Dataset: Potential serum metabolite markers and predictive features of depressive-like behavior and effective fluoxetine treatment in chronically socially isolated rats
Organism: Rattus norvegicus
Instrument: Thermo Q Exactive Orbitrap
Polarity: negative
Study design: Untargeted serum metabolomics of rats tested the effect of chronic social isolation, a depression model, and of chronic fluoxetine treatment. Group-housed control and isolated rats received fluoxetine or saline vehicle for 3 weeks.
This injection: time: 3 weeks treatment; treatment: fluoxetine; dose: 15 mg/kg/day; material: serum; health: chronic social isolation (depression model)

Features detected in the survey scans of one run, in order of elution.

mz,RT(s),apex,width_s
154.0156,196,6.0e4,16
445.1139,196,5.1e4,16
225.0619,196,4.4e4,59
316.7388,199,2.7e5,13
318.7369,199,1.4e5,13
360.0936,199,1.2e5,10
417.1400,199,1.2e5,13
595.2027,199,1.2e5,13
73.9707,199,6.3e4,65
281.0889,199,5.4e4,13
171.0421,206,2.7e5,19
257.0776,209,5.8e5,10
91.0043,209,5.3e5,52
87.0064,209,5.1e5,19
152.0126,209,5.0e5,13
496.2732,209,4.9e5,13
498.2885,209,4.5e5,13
201.0230,209,4.3e5,13
149.0465,209,4.1e5,13
89.0289,209,4.0e5,25
145.0517,209,4.0e5,16
403.1966,209,3.0e5,10
113.0258,209,2.8e5,16
200.0574,209,2.7e5,10
164.0362,209,2.7e5,10
138.0572,209,2.5e5,16
258.0613,209,2.3e5,19
157.0152,209,1.9e5,16
325.1841,209,1.7e5,22
205.0359,209,1.7e5,16
178.0516,209,1.6e5,16
105.0204,209,1.4e5,19
177.0775,209,1.4e5,10
175.0255,209,1.3e5,16
162.9833,209,1.0e5,19
135.9721,209,1.0e5,26
135.0298,209,9.4e4,22
885.5498,209,8.0e4,19
183.0500,209,7.2e4,22
157.8729,209,7.2e4,26
119.0407,212,5.8e5,16
174.0176,212,5.8e5,13
150.0570,212,5.5e5,19
160.0624,212,5.4e5,16
79.9566,212,5.1e5,13
86.0001,212,5.0e5,26
92.0351,212,4.9e5,48
162.0570,212,4.7e5,16
199.0733,212,4.5e5,9
284.9684,212,4.3e5,13
118.9054,212,4.2e5,26
101.0254,212,3.7e5,16
253.0351,212,3.6e5,16
117.0571,212,3.6e5,16
178.8812,212,3.5e5,16
72.9932,212,3.1e5,16
171.9837,212,3.0e5,16
99.0097,212,3.0e5,9
132.8690,212,2.7e5,39
131.0361,212,2.6e5,16
155.8752,212,2.6e5,13
165.0236,212,2.5e5,16
265.1474,212,2.3e5,22
267.0718,212,2.2e5,9
688.9373,212,2.1e5,13
345.1552,212,2.1e5,16
203.0569,212,2.0e5,19
83.0254,212,1.9e5,19
163.0623,212,1.9e5,16
100.9346,212,1.9e5,26
133.0155,212,1.7e5,16
119.0708,212,1.7e5,19
311.1687,212,1.6e5,19
151.0411,212,1.5e5,13
159.0673,212,1.5e5,19
131.0726,212,1.5e5,16
108.0229,212,1.5e5,19
130.0522,212,1.5e5,13
166.0519,212,1.3e5,16
203.0024,212,1.2e5,29
130.9311,212,1.1e5,19
221.0120,212,9.9e4,19
158.0833,212,9.3e4,19
183.0056,212,9.0e4,19
180.8795,212,9.0e4,22
387.1661,212,8.8e4,22
108.0468,212,6.4e4,19
216.9474,215,4.5e5,16
210.0087,215,4.2e5,13
100.0049,215,3.6e5,13
134.8960,215,3.3e5,26
246.0077,215,3.0e5,23
218.9965,215,2.6e5,16
92.0263,215,2.3e5,13
79.9574,215,2.3e5,22
89.0021,215,2.2e5,26
89.0344,215,2.0e5,19
144.9244,215,1.4e5,19
120.9024,215,1.1e5,29
63.9925,215,1.1e5,19
150.9989,215,8.6e4,22
177.0412,215,7.2e4,26
165.0564,215,6.7e4,26
186.9154,215,6.5e4,19
296.9378,218,4.7e5,13
456.9514,218,3.5e5,13
287.0578,222,3.0e5,13
188.9505,222,6.5e4,13
692.2424,225,2.4e5,13
160.9924,225,1.2e5,16
289.0024,225,1.2e5,16
317.0682,225,3.8e4,10
140.0365,225,1.8e4,52
252.0366,225,1.3e4,20
185.0229,228,5.4e5,13
239.0775,228,2.5e5,13
149.0465,228,2.1e5,16
187.0200,228,1.4e5,13
116.0367,228,1.3e5,16
269.0877,228,1.2e5,10
301.9586,228,9.9e4,16
74.0249,228,7.4e4,13
237.0619,228,6.9e4,13
266.0880,228,6.0e4,10
196.0550,228,3.4e4,13
297.1189,228,2.7e4,16
215.1043,228,1.3e4,13
175.0619,228,1.0e4,29
209.0420,232,4.6e5,16
382.2558,232,4.6e5,13
230.0130,232,3.3e5,23
212.0417,232,3.0e5,16
203.9976,232,2.0e5,23
88.0410,232,1.0e5,13
257.0781,232,9.8e4,13
146.0293,232,9.7e4,13
144.0677,232,8.7e4,16
190.0187,232,6.0e4,13
251.0523,232,4.0e4,13
98.0258,232,3.9e4,13
304.0844,232,3.5e4,13
233.0126,232,3.2e4,23
181.0184,232,2.8e4,16
260.0234,232,1.6e4,23
249.0073,232,1.6e4,23
194.0497,235,2.1e5,23
244.0634,235,1.6e5,19
124.9852,235,8.1e4,13
320.0734,235,6.7e4,13
274.0739,235,5.2e4,19
214.8807,235,5.1e4,19
243.0669,235,3.8e4,19
360.0572,235,3.4e4,16
307.1395,235,2.7e4,16
122.8956,235,2.4e4,19
150.0362,235,2.2e4,13
292.0859,235,2.2e4,19
112.0418,235,2.2e4,13
196.0460,235,2.0e4,19
216.8773,235,1.9e4,19
314.9904,235,1.7e4,13
165.9068,235,1.4e4,46
233.0476,235,1.2e4,29
186.0462,238,5.7e5,19
347.0844,238,3.5e5,13
277.0734,238,2.6e5,23
202.0727,238,1.0e5,13
89.0335,238,1.0e5,16
307.0841,238,8.7e4,19
85.0299,238,8.5e4,13
276.0771,238,7.5e4,19
89.0150,238,7.5e4,19
248.0773,238,7.3e4,13
204.0881,238,7.1e4,16
248.9219,238,5.9e4,19
221.0781,238,5.1e4,10
321.1010,238,5.1e4,16
372.1775,238,4.9e4,16
210.0261,238,4.7e4,13
162.9409,238,4.6e4,19
408.1510,238,4.2e4,26
167.0238,238,3.7e4,19
297.0613,238,3.6e4,19
306.0879,238,3.3e4,16
159.8878,238,3.0e4,16
163.9093,238,2.3e4,36
466.1924,238,2.2e4,16
253.0195,238,2.0e4,16
240.9023,238,2.0e4,13
231.9436,238,1.9e4,16
197.0461,238,1.8e4,13
223.0091,238,1.8e4,19
579.3909,238,1.0e4,36
160.9364,238,9.8e3,19
117.0207,241,6.0e5,36
216.0564,241,5.3e5,26
239.9975,241,4.3e5,23
246.0667,241,3.3e5,29
92.0351,241,2.6e5,19
241.8992,241,1.6e5,16
